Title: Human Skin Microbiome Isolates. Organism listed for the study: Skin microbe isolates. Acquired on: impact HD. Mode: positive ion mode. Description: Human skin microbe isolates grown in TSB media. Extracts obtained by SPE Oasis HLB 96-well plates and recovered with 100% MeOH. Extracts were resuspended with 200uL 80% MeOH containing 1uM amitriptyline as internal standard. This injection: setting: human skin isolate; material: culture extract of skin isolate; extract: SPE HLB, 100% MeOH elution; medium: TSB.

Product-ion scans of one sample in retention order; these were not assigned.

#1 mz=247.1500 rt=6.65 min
98.0265	4
107.0277	7
120.0498	11
124.0576	100
125.0626	5
148.0606	25
149.0592	4
154.0487	8
165.0873	9
172.0890	5
189.0917	4

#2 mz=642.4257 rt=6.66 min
133.0580	4
144.0501	4
166.0655	4
177.0858	3
255.2167	27
256.2188	5
283.2499	86
284.2518	21
311.2827	24
312.2852	5
640.5876	43
642.4233	100

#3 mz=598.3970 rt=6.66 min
89.0238	1
133.0571	2
144.0504	2
166.0648	2
177.0896	2
221.1180	1
269.2331	1
283.2504	1
311.2773	1
377.2049	1
421.2319	1
596.5917	3
598.3961	100

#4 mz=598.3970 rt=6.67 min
89.0243	1
117.0583	1
133.0554	2
144.0503	1
166.0647	1
177.0873	1
188.0804	1
221.1249	1
255.2172	1
283.2532	1
299.2446	1
311.2943	1
340.3513	1
370.3252	1
377.2066	2
595.5531	1
596.2688	1
596.5960	3
598.3967	100

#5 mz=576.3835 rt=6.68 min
89.0251	2
97.0669	1
133.0565	1
144.0502	1
177.0894	1
188.0800	1
333.1777	1
377.2091	1
421.2368	1
475.2393	1
569.3180	1
576.3832	100

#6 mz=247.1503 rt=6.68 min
83.0230	7
98.0260	7
107.0296	13
120.0503	23
124.0575	100
125.0614	8
148.0606	24
149.0623	4
154.0477	20
165.0882	5
189.0900	4

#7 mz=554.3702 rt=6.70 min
70.0252	1
81.0342	1
89.0238	2
126.0249	1
133.0575	2
136.0448	1
144.0502	2
166.0646	1
177.0898	2
188.0824	1
200.1191	1
221.1225	1
228.1139	1
229.1364	2
230.0922	1
230.1383	1
232.1083	1
244.1141	1
245.0950	2
263.1225	1
283.2455	1
326.1944	4
327.2002	1
333.1742	1
355.0527	1
360.1836	2
377.2065	1
421.2314	1
551.3488	1
551.5022	2
551.6326	1
552.2314	1
552.5078	1
554.3691	100

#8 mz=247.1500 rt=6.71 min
98.0276	7
107.0266	7
120.0517	9
124.0580	100
125.0596	12
148.0608	20
154.0478	14
165.0870	5
172.0887	3
181.0739	5
189.0927	3

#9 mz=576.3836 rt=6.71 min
83.0498	1
89.0249	2
105.0390	1
133.0574	2
177.0876	2
183.1271	2
211.1198	2
223.1329	2
251.1313	2
265.1485	1
326.1929	2
377.2072	2
469.3600	1
573.4441	1
576.3824	100

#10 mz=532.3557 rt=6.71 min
89.0250	1
122.0690	1
125.1027	1
133.0590	2
144.0501	2
155.0564	1
166.0685	1
177.0879	2
181.0388	1
187.0676	1
188.0817	1
210.0950	1
221.1206	1
229.1360	4
305.1253	1
333.1733	1
361.1849	1
417.2463	1
471.2146	1
473.3095	1
495.2975	5
496.3011	1
525.2876	1
529.4316	1
530.2836	1
530.3356	1
532.3554	100

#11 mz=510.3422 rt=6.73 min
89.0244	2
105.0367	2
120.0509	1
122.0676	1
133.0574	1
144.0488	2
177.0915	1
245.0942	1
256.2462	5
257.2479	2
283.2476	5
299.1514	1
311.2797	2
362.2447	1
425.8328	1
481.2406	1
507.3280	1
508.2525	1
510.3415	100

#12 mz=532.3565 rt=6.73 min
80.0171	1
89.0229	4
127.0592	1
133.0586	3
155.0570	4
166.0653	2
177.0872	3
188.0785	2
229.1366	14
283.2474	2
302.1350	2
305.1197	2
309.1737	1
355.0612	2
361.1833	10
362.1906	4
417.2502	10
473.3120	6
495.2969	25
496.2982	7
525.2887	1
530.2863	3
530.3357	1
530.4307	1
532.3550	100
